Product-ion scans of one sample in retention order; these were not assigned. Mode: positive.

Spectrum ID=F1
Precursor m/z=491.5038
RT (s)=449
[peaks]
(133.145 45)
(177.183 18)
(221.141 8)
(239.209 100)
(240.256 7)
(297.282 9)
(341.374 24)
(385.282 19)
(403.450 6)
(447.483 11)

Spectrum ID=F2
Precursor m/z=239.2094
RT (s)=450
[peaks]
(133.103 100)
(134.157 9)
(151.155 7)
(177.163 28)
(221.248 7)

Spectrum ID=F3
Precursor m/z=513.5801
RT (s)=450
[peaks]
(494.457 11)
(495.411 4)
(497.392 4)
(511.492 100)

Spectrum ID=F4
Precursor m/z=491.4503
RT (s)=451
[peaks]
(177.169 17)
(195.150 4)
(221.221 8)
(239.181 100)
(240.301 9)
(341.323 23)
(342.276 5)
(385.369 21)
(386.310 3)
(403.438 5)

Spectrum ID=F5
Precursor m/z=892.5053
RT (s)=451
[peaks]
(240.946 37)
(326.988 65)
(412.858 49)
(498.441 20)
(499.084 51)
(531.046 20)
(584.914 53)
(670.999 46)
(875.177 100)
(876.260 40)

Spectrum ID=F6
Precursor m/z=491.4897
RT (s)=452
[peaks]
(133.114 49)
(177.121 19)
(221.164 10)
(239.207 100)
(240.269 10)
(297.235 8)
(341.362 24)
(385.270 19)
(447.447 12)
(457.351 8)

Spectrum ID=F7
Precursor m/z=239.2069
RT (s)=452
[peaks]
(133.150 100)
(134.106 6)
(151.172 8)
(177.225 32)
(195.200 11)

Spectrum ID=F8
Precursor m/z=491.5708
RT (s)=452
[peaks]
(133.122 48)
(177.085 19)
(221.236 8)
(239.149 100)
(240.173 7)
(297.360 7)
(341.268 24)
(385.322 21)
(403.376 6)
(447.541 10)

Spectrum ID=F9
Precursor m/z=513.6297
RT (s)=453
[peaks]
(494.481 6)
(495.508 4)
(511.372 100)

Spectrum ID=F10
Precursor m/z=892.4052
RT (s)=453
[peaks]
(240.996 31)
(326.908 72)
(412.937 39)
(431.252 17)
(498.999 49)
(531.129 22)
(584.944 48)
(671.141 41)
(875.208 100)
(876.257 34)

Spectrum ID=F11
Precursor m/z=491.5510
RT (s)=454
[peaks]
(177.138 19)
(221.176 9)
(239.216 100)
(240.163 10)
(297.361 8)
(341.273 20)
(342.389 4)
(385.273 18)
(403.459 5)
(457.301 9)

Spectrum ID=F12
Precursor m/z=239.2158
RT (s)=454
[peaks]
(89.036 21)
(133.119 100)
(151.116 8)
(177.197 22)
(195.175 6)
(221.224 7)

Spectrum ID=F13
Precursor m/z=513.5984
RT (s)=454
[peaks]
(494.554 9)
(511.437 100)

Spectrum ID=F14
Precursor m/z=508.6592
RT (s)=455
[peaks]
(489.535 14)
(491.505 100)
(492.536 23)

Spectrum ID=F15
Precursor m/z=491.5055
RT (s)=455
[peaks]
(133.146 48)
(151.158 6)
(177.096 21)
(221.145 10)
(239.122 100)
(240.272 7)
(297.264 9)
(341.243 20)
(385.266 22)
(447.504 12)

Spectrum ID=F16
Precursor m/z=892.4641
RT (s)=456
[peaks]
(241.090 22)
(326.893 63)
(412.937 34)
(498.386 15)
(499.045 44)
(531.119 20)
(585.003 49)
(671.044 42)
(875.238 100)
(876.354 23)

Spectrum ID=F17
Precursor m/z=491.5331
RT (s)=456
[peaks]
(133.153 43)
(177.199 16)
(221.224 10)
(239.122 100)
(240.237 10)
(297.241 7)
(341.356 17)
(385.347 18)
(447.493 9)
(457.316 11)

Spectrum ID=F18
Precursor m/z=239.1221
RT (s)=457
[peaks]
(133.076 100)
(134.178 7)
(151.168 7)
(195.186 4)
(221.149 5)

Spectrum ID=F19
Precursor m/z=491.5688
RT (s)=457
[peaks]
(133.128 48)
(221.190 8)
(239.218 100)
(240.271 7)
(297.347 6)
(341.339 22)
(385.346 15)
(403.444 5)
(447.472 10)
(457.440 5)

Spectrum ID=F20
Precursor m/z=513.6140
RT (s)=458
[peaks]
(494.458 5)
(511.470 100)

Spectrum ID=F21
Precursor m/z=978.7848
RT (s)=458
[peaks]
(233.179 14)
(247.117 26)
(291.203 10)
(305.056 38)
(363.212 29)
(421.178 17)
(479.060 10)
(960.722 24)
(961.527 100)
(962.508 46)

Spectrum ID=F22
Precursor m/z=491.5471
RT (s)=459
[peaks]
(151.177 4)
(177.185 18)
(221.262 9)
(239.159 100)
(240.125 10)
(261.169 5)
(341.306 22)
(385.271 18)
(447.470 8)
(457.277 14)

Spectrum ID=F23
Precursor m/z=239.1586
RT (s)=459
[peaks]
(89.047 24)
(133.113 100)
(134.161 9)
(151.158 6)
(177.172 23)
(221.279 6)

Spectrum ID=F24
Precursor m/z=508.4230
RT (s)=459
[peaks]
(489.498 23)
(491.375 100)
(492.473 22)

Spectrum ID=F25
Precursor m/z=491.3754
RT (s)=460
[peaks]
(133.117 43)
(177.223 18)
(221.134 8)
(239.230 100)
(240.284 10)
(341.289 24)
(385.325 18)
(403.434 4)
(447.542 6)
(457.399 6)

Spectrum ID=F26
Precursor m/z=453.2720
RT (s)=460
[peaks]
(281.203 100)
(282.219 10)
(367.222 85)
(368.309 18)
(369.229 6)
(433.317 5)
(434.462 6)
(435.449 15)
(436.490 5)
(451.471 8)

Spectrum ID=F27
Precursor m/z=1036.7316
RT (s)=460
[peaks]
(233.223 9)
(247.023 21)
(291.189 8)
(305.095 30)
(363.178 31)
(421.072 25)
(537.313 9)
(1017.532 8)
(1019.419 100)
(1020.654 49)

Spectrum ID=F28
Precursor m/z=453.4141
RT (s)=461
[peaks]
(195.148 6)
(281.233 100)
(282.162 14)
(367.218 98)
(368.231 16)
(369.372 5)
(433.321 4)
(435.348 13)
(436.383 6)
(451.456 6)

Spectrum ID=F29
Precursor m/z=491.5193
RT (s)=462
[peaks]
(133.170 48)
(177.175 17)
(221.240 8)
(239.126 100)
(240.248 12)
(341.271 23)
(342.404 5)
(385.316 19)
(403.492 6)
(447.519 9)

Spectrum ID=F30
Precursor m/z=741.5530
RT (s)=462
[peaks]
(225.255 13)
(563.549 13)
(581.507 17)
(683.606 11)
(687.563 27)
(705.669 44)
(706.579 11)
(722.681 13)
(723.624 100)
(724.701 28)

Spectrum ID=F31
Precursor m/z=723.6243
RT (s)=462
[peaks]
(373.397 11)
(511.452 9)
(541.344 6)
(563.595 12)
(581.475 12)
(669.596 6)
(687.737 40)
(704.753 11)
(705.582 100)
(706.689 28)

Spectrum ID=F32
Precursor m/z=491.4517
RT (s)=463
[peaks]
(133.114 47)
(221.127 8)
(239.226 100)
(240.258 10)
(261.162 6)
(341.256 19)
(385.249 16)
(403.492 6)
(447.406 9)
(457.383 15)

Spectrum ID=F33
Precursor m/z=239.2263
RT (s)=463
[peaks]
(133.148 100)
(151.142 10)
(177.219 41)
(221.139 7)

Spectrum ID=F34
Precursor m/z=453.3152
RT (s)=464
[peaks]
(195.125 5)
(281.077 100)
(282.238 12)
(367.212 92)
(368.340 19)
(433.454 5)
(434.288 6)
(435.383 13)
(436.462 4)
(451.515 6)

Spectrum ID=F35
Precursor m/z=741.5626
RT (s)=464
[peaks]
(517.376 8)
(529.431 11)
(563.508 12)
(581.532 20)
(683.659 11)
(687.637 24)
(705.620 45)
(706.681 9)
(723.583 100)
(724.707 27)

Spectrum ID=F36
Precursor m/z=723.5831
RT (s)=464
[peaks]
(373.356 7)
(511.503 7)
(549.655 6)
(563.437 9)
(581.627 7)
(687.669 38)
(688.668 6)
(704.374 11)
(705.614 100)
(706.515 17)

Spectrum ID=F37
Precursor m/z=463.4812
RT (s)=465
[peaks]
(133.050 63)
(177.219 22)
(221.242 10)
(239.201 100)
(240.251 9)
(269.274 8)
(313.320 27)
(357.201 24)
(419.399 11)
(443.540 9)

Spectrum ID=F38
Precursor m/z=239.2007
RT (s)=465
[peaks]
(133.164 100)
(151.156 3)
(177.137 34)
(178.177 3)
(195.186 6)
(221.194 6)

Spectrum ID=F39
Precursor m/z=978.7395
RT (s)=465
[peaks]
(247.028 16)
(305.021 27)
(363.196 21)
(412.826 8)
(421.073 13)
(479.225 9)
(498.948 13)
(961.461 100)
(962.427 36)
(976.690 8)

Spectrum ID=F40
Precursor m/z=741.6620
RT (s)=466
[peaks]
(511.494 9)
(563.488 14)
(581.608 16)
(683.564 13)
(687.610 27)
(705.612 51)
(706.697 14)
(723.055 16)
(723.688 100)
(724.701 26)

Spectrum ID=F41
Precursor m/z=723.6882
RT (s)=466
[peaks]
(373.431 11)
(493.429 6)
(511.462 5)
(563.649 11)
(581.311 9)
(687.763 29)
(688.732 14)
(704.575 10)
(705.620 100)
(706.609 33)

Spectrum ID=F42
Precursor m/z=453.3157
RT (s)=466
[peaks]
(195.138 5)
(281.191 100)
(282.251 13)
(367.252 94)
(368.213 18)
(415.957 5)
(434.784 10)
(435.426 15)
(436.270 7)
(451.409 8)

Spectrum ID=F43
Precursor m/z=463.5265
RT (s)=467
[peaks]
(133.064 65)
(177.131 22)
(221.186 9)
(239.203 100)
(240.244 10)
(313.262 26)
(357.307 26)
(375.447 6)
(419.364 13)
(443.450 11)

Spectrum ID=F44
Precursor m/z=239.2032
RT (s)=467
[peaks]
(90.111 9)
(134.179 19)
(151.118 18)
(177.177 100)
(178.108 6)
(195.213 10)
(221.151 10)

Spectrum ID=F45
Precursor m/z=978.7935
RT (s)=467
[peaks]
(247.008 24)
(305.092 33)
(326.933 16)
(363.270 19)
(421.155 17)
(498.815 15)
(584.833 18)
(671.036 18)
(961.391 100)
(962.483 38)

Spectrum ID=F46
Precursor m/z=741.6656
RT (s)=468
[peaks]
(225.253 12)
(529.443 9)
(563.543 15)
(581.518 20)
(683.520 11)
(687.656 28)
(705.620 49)
(706.667 14)
(723.647 100)
(724.594 25)

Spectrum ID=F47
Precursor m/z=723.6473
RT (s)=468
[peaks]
(373.439 6)
(511.398 9)
(563.549 13)
(581.501 11)
(687.020 6)
(687.701 26)
(688.704 7)
(704.769 11)
(705.717 100)
(706.729 18)

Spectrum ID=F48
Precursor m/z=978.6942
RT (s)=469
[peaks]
(247.079 13)
(305.107 25)
(326.867 26)
(363.235 19)
(421.082 13)
(498.987 16)
(585.125 16)
(670.852 15)
(961.358 100)
(962.490 35)

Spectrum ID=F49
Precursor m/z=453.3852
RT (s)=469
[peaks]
(281.158 100)
(282.262 17)
(367.165 88)
(368.261 13)
(433.484 9)
(434.494 6)
(435.408 23)
(436.406 8)
(437.469 4)
(451.290 11)

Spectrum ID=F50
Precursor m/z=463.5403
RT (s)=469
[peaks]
(133.140 58)
(177.083 20)
(221.221 9)
(239.170 100)
(240.284 9)
(313.260 25)
(357.283 24)
(375.303 7)
(419.468 9)
(443.417 16)

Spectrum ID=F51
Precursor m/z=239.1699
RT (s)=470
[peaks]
(89.065 24)
(133.162 100)
(134.353 4)
(151.291 11)
(177.245 25)
(178.300 3)
(195.264 9)
(221.162 6)

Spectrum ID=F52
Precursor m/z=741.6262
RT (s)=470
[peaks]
(225.272 14)
(529.565 9)
(563.573 13)
(581.432 22)
(683.622 10)
(687.610 30)
(705.548 48)
(706.605 11)
(723.712 100)
(724.632 22)

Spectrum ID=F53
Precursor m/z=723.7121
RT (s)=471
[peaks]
(207.225 6)
(373.404 7)
(511.554 12)
(539.474 6)
(563.623 14)
(581.477 6)
(669.581 9)
(687.711 41)
(705.636 100)
(706.818 22)

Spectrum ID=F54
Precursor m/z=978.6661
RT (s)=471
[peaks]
(240.924 20)
(246.995 19)
(305.027 21)
(327.009 27)
(363.121 21)
(499.048 30)
(584.891 31)
(671.031 27)
(961.398 100)
(962.524 34)

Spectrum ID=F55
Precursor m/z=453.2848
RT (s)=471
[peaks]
(281.164 100)
(282.221 9)
(367.201 94)
(368.246 17)
(417.028 9)
(433.411 11)
(434.314 11)
(435.500 38)
(436.510 17)
(451.374 12)

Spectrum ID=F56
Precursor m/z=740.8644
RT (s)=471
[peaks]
(225.271 12)
(517.450 9)
(529.524 9)
(563.428 12)
(581.514 22)
(683.576 9)
(687.638 25)
(705.596 49)
(721.587 10)
(723.681 100)

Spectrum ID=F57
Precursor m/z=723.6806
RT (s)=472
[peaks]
(225.220 8)
(443.317 5)
(511.377 9)
(563.603 12)
(581.503 9)
(669.509 5)
(687.652 42)
(703.463 14)
(704.466 13)
(705.690 100)

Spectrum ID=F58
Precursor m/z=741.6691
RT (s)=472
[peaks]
(225.184 13)
(529.571 9)
(563.602 14)
(581.474 22)
(683.609 10)
(687.572 30)
(705.654 52)
(706.644 12)
(723.580 100)
(724.724 30)

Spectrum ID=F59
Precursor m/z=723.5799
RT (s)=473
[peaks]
(493.438 8)
(511.393 7)
(563.583 15)
(567.565 7)
(581.450 12)
(687.691 36)
(688.599 11)
(703.778 11)
(705.690 100)
(706.674 22)

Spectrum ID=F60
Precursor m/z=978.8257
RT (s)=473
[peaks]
(247.067 22)
(305.121 29)
(326.818 50)
(363.131 26)
(413.054 21)
(498.944 39)
(584.979 44)
(671.067 23)
(961.442 100)
(962.411 40)

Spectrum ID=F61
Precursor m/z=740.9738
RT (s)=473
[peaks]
(225.259 12)
(511.376 8)
(563.514 11)
(581.578 20)
(683.567 8)
(687.621 26)
(705.656 53)
(721.625 8)
(722.705 9)
(723.635 100)

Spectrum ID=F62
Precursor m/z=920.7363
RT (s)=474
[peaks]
(247.017 31)
(305.188 32)
(363.051 27)
(421.093 16)
(479.201 12)
(537.135 8)
(902.863 26)
(903.483 100)
(904.409 49)
(919.031 18)

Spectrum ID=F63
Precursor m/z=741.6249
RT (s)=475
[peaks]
(225.269 13)
(511.528 9)
(563.557 15)
(581.645 18)
(683.553 11)
(687.562 23)
(705.722 40)
(706.778 9)
(723.603 100)
(724.599 25)

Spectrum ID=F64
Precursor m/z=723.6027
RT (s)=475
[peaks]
(225.176 5)
(511.509 8)
(549.611 6)
(563.626 12)
(581.547 7)
(669.717 5)
(687.618 34)
(688.579 7)
(705.690 100)
(706.815 17)

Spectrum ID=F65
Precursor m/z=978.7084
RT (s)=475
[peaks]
(240.973 29)
(326.881 50)
(363.154 27)
(412.970 33)
(498.782 47)
(584.949 40)
(671.199 27)
(960.866 24)
(961.504 100)
(962.600 35)

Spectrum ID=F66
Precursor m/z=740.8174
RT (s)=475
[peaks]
(225.278 12)
(511.501 10)
(529.395 9)
(563.588 12)
(581.572 19)
(669.657 8)
(687.592 26)
(705.695 45)
(721.448 11)
(723.636 100)

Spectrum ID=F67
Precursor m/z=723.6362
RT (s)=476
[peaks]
(493.600 4)
(511.464 8)
(545.421 6)
(549.674 4)
(563.594 8)
(581.592 4)
(687.712 27)
(703.636 12)
(704.599 4)
(705.683 100)

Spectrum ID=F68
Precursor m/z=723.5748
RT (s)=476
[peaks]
(511.445 11)
(563.473 20)
(581.589 12)
(665.613 8)
(687.616 38)
(688.714 12)
(703.978 16)
(704.684 29)
(705.621 100)
(706.632 39)

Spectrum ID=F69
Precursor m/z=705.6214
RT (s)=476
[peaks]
(443.476 22)
(444.503 18)
(457.390 23)
(458.489 36)
(563.526 18)
(669.698 12)
(672.421 40)
(686.524 37)
(687.622 100)
(688.699 34)

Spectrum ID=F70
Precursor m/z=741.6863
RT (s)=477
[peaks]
(225.234 13)
(511.610 9)
(563.493 12)
(581.516 19)
(682.814 9)
(687.671 26)
(705.582 45)
(706.553 9)
(723.647 100)
(724.670 23)

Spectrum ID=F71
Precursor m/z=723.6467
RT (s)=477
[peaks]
(493.483 7)
(511.541 12)
(545.518 4)
(563.486 13)
(581.572 8)
(669.764 6)
(687.599 32)
(688.668 8)
(705.617 100)
(706.609 20)

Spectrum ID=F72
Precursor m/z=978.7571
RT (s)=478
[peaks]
(240.976 25)
(247.047 20)
(305.272 19)
(326.932 40)
(412.900 32)
(498.882 43)
(584.959 49)
(671.140 34)
(961.495 100)
(962.466 34)

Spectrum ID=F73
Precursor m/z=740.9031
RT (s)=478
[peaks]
(225.133 13)
(511.388 9)
(517.591 9)
(529.618 9)
(563.651 14)
(581.431 21)
(683.506 9)
(687.623 29)
(705.658 55)
(723.583 100)

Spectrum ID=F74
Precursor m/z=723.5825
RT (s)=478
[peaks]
(511.536 13)
(545.459 5)
(563.466 13)
(581.614 7)
(631.674 5)
(669.548 6)
(687.675 35)
(703.662 7)
(705.581 100)
(706.763 6)

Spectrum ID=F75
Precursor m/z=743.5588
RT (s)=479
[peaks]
(225.272 18)
(511.420 12)
(581.512 23)
(687.620 30)
(688.595 18)
(705.656 54)
(706.687 30)
(723.600 100)
(724.618 50)
(725.595 13)

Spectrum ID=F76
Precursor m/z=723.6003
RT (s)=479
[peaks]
(287.105 4)
(563.316 5)
(564.528 8)
(581.599 11)
(582.552 5)
(669.727 7)
(687.590 35)
(688.658 23)
(705.586 100)
(706.726 44)

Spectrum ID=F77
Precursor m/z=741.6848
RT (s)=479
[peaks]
(225.285 13)
(511.480 10)
(563.564 13)
(581.507 25)
(683.664 11)
(687.574 26)
(705.664 51)
(706.741 12)
(723.596 100)
(724.667 24)

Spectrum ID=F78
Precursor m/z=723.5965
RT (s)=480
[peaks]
(493.529 5)
(511.525 8)
(563.457 17)
(581.586 9)
(631.767 5)
(669.684 6)
(687.675 34)
(688.772 7)
(705.622 100)
(706.748 34)

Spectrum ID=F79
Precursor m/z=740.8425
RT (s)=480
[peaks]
(225.250 15)
(529.458 10)
(563.525 14)
(581.525 21)
(682.489 11)
(687.660 29)
(705.717 60)
(721.634 10)
(722.918 11)
(723.636 100)

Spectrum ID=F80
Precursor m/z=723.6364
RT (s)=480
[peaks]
(493.663 6)
(511.406 14)
(563.650 20)
(567.597 5)
(581.580 11)
(669.605 9)
(687.674 38)
(703.578 8)
(704.823 9)
(705.673 100)

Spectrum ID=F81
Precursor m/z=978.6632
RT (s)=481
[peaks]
(305.059 24)
(327.037 44)
(412.852 45)
(498.994 54)
(584.933 45)
(617.112 21)
(671.019 38)
(960.911 32)
(961.513 100)
(962.549 44)

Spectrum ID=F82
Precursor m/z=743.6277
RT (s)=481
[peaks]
(529.279 10)
(563.520 12)
(581.563 19)
(687.644 25)
(688.706 15)
(705.553 48)
(706.588 26)
(723.698 100)
(724.659 51)
(725.594 11)

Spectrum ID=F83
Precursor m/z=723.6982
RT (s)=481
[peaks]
(225.253 8)
(511.497 14)
(545.597 7)
(563.375 18)
(581.701 7)
(669.641 11)
(687.608 37)
(688.595 14)
(705.670 100)
(706.784 57)

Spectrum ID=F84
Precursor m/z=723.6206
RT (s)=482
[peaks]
(511.390 12)
(513.314 4)
(531.571 4)
(545.488 4)
(563.607 12)
(581.574 11)
(687.568 35)
(688.516 5)
(705.627 100)
(706.722 18)

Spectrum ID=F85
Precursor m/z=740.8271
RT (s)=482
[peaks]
(511.557 8)
(517.651 7)
(529.395 8)
(545.682 7)
(563.538 12)
(581.649 15)
(682.668 11)
(687.633 24)
(705.575 50)
(723.616 100)

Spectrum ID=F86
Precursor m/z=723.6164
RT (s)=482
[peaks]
(373.417 4)
(493.529 5)
(511.454 10)
(549.692 5)
(563.675 14)
(581.518 10)
(687.703 43)
(703.520 15)
(704.698 9)
(705.682 100)

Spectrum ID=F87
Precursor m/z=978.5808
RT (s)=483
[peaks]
(305.173 28)
(326.903 45)
(412.918 33)
(498.870 43)
(585.077 24)
(671.083 24)
(756.900 22)
(960.908 21)
(961.564 100)
(962.640 35)

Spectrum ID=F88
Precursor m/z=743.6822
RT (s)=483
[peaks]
(563.508 14)
(581.375 22)
(683.588 14)
(687.640 29)
(688.690 18)
(705.583 48)
(706.658 30)
(723.632 100)
(724.629 60)
(725.647 13)

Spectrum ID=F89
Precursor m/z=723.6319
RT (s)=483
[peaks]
(511.507 14)
(563.490 15)
(564.566 4)
(581.596 7)
(582.443 4)
(669.878 4)
(687.651 27)
(688.760 22)
(705.548 100)
(706.565 47)

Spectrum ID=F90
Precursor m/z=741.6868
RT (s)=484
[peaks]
(225.169 16)
(563.636 14)
(581.532 24)
(682.581 13)
(683.485 13)
(687.658 30)
(705.601 61)
(722.986 13)
(723.644 100)
(724.682 21)

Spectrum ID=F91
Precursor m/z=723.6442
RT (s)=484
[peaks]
(493.499 6)
(511.536 15)
(541.685 5)
(549.395 4)
(563.550 11)
(581.691 11)
(687.608 35)
(688.622 7)
(705.725 100)
(706.720 14)

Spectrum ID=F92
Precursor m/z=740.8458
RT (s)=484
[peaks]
(225.170 14)
(517.662 10)
(529.512 10)
(563.615 17)
(581.462 17)
(682.625 15)
(687.697 26)
(705.637 54)
(722.942 19)
(723.636 100)

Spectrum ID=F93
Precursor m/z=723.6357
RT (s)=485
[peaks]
(511.535 7)
(545.480 6)
(549.722 6)
(563.696 12)
(581.450 8)
(631.670 7)
(687.177 7)
(687.786 34)
(703.646 8)
(705.690 100)

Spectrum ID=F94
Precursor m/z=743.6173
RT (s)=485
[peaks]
(225.225 15)
(563.493 12)
(581.502 22)
(687.554 28)
(688.605 15)
(705.727 55)
(706.630 23)
(723.641 100)
(724.688 59)
(725.710 15)

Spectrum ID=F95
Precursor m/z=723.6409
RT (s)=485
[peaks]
(225.159 6)
(493.565 6)
(511.524 10)
(549.660 6)
(563.486 14)
(581.525 9)
(687.635 27)
(688.657 12)
(705.659 100)
(706.786 36)

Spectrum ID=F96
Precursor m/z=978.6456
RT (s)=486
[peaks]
(247.069 18)
(305.181 37)
(326.928 23)
(363.163 18)
(413.057 22)
(498.799 34)
(585.145 23)
(670.951 25)
(961.382 100)
(962.772 21)

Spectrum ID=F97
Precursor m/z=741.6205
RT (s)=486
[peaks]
(225.262 13)
(563.467 12)
(581.543 18)
(682.535 11)
(683.620 13)
(687.575 23)
(705.738 39)
(706.733 11)
(723.547 100)
(724.688 20)

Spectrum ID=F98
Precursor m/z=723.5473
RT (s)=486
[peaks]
(493.543 6)
(495.544 6)
(549.553 7)
(563.551 17)
(581.578 13)
(687.684 34)
(688.786 7)
(704.913 9)
(705.653 100)
(706.769 22)

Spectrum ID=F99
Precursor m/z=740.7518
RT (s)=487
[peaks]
(225.173 13)
(517.559 10)
(563.484 14)
(581.583 21)
(682.601 12)
(683.647 9)
(687.631 30)
(705.607 54)
(721.495 9)
(723.534 100)

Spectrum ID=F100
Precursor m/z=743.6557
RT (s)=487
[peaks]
(225.200 16)
(563.540 12)
(581.432 19)
(687.639 23)
(688.667 16)
(705.552 45)
(706.638 29)
(723.657 100)
(724.555 58)
(725.634 12)

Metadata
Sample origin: Natrarchaeobius chitinivorans
Instrument: LTQ XL
Study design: Intact polar lipids of halo(alkali)philic archaea from hypersaline lakes were profiled, one run per strain. The design is a survey of lipid composition across species, with no experimental treatment.
Sample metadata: setting: hypersaline lake isolate; material: archaeal biomass lipid extract
Data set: Lipidome of archaea From Hypersaline Lakes2
Accession: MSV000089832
